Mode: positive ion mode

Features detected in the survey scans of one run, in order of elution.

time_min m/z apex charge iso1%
5.96 464.314 4.0e3 - -
5.96 583.269 4.6e3 - -
5.97 526.291 2.8e4 1 26
5.97 266.641 1.4e4 - -
5.98 295.657 5.6e3 2 45
5.98 652.288 5.4e3 - -
5.98 345.624 4.8e3 2 40
5.99 473.197 2.6e4 1 21
5.99 590.321 2.6e4 1 27
5.99 500.273 1.8e4 1 23
5.99 516.240 1.5e4 1 24
5.99 337.273 1.2e4 1 23
5.99 460.281 1.1e4 1 25
5.99 478.514 6.5e3 - -
6.00 603.290 7.6e3 - -
6.00 455.186 7.5e3 1 22
6.00 497.197 6.0e3 - -
6.00 659.245 4.9e3 1 30
6.01 457.401 9.6e3 1 28
6.01 508.340 7.8e3 - -
6.01 606.296 5.7e3 1 33
6.01 316.056 1.3e4 - -
6.01 188.920 1.2e4 - -
6.01 101.950 1.2e4 - -
6.01 231.907 7.8e3 - -
6.01 151.035 7.5e3 - -
6.01 273.956 5.0e3 - -
6.01 77.040 4.3e3 - -
6.02 279.092 1.1e4 - -
6.02 518.291 9.0e3 2 58
6.02 483.248 3.5e4 - -
6.02 621.282 3.0e4 1 22
6.02 627.296 2.1e4 1 55
6.02 521.985 1.8e4 - -
6.02 551.311 1.6e4 2 52
6.02 330.121 1.6e4 2 53
6.02 588.313 1.2e4 1 40
6.02 550.301 1.0e4 2 63
6.02 184.072 1.0e4 - -
6.02 531.325 9.9e3 2 85
6.02 319.195 9.1e3 1 19
6.02 372.527 7.9e3 3 52
6.02 240.099 7.2e3 - -
6.02 270.642 7.1e3 2 40
6.02 314.136 7.0e3 2 53
6.02 581.800 6.4e3 2 97
6.02 589.786 5.4e3 - -
6.02 798.977 5.3e3 2 83
6.02 308.623 5.1e3 2 40
6.02 610.309 5.0e3 1 45
6.02 544.576 4.7e3 - -
6.02 619.255 4.6e3 1 36
6.02 333.622 4.6e3 - -
6.02 316.611 4.2e3 2 44
6.03 459.355 9.6e3 - -
6.03 626.272 5.0e3 - -
6.03 327.077 4.9e3 - -
6.03 322.631 4.6e3 - -
6.03 689.256 4.1e3 1 39
6.04 436.282 3.3e4 1 20
6.04 605.550 6.6e3 - -
6.05 472.341 1.2e4 1 32
6.06 369.351 3.0e4 - -
6.06 184.003 1.1e4 - -
6.06 141.000 1.1e4 - -
6.07 239.966 7.7e3 - -
6.07 126.990 4.3e3 - -
6.08 370.355 8.6e3 - -
6.08 272.933 6.7e3 - -
6.08 231.907 5.8e3 - -
6.10 386.324 5.8e3 1 28
6.10 448.343 2.7e4 1 27
6.11 466.293 1.7e4 - -
6.11 272.936 6.6e3 - -
6.11 81.521 2.4e4 - -
6.11 337.104 4.1e3 - -
6.12 231.618 4.2e3 - -
6.13 273.646 3.1e4 2 27
6.13 235.169 1.9e4 1 17
6.13 592.292 6.0e3 1 34
6.13 272.933 6.0e3 - -
6.13 315.625 4.4e3 - -
6.13 528.309 4.2e3 1 28
6.14 376.331 5.1e3 - -
6.14 530.321 1.6e4 1 24
6.14 449.196 7.8e3 1 20
6.15 246.623 1.8e4 - -
6.15 476.274 1.4e4 - -
6.15 452.278 1.3e4 1 21
6.15 492.241 9.1e3 1 22
6.15 268.304 4.8e3 - -
6.15 570.355 1.5e4 1 32
6.15 286.310 1.1e4 1 19
6.15 546.356 1.0e4 1 28
6.15 319.225 4.9e3 - -
6.15 304.655 4.3e3 2 46
6.17 478.328 2.2e4 1 24
6.17 459.248 1.9e4 1 25
6.17 336.219 1.7e4 - -
6.17 318.623 7.6e3 - -
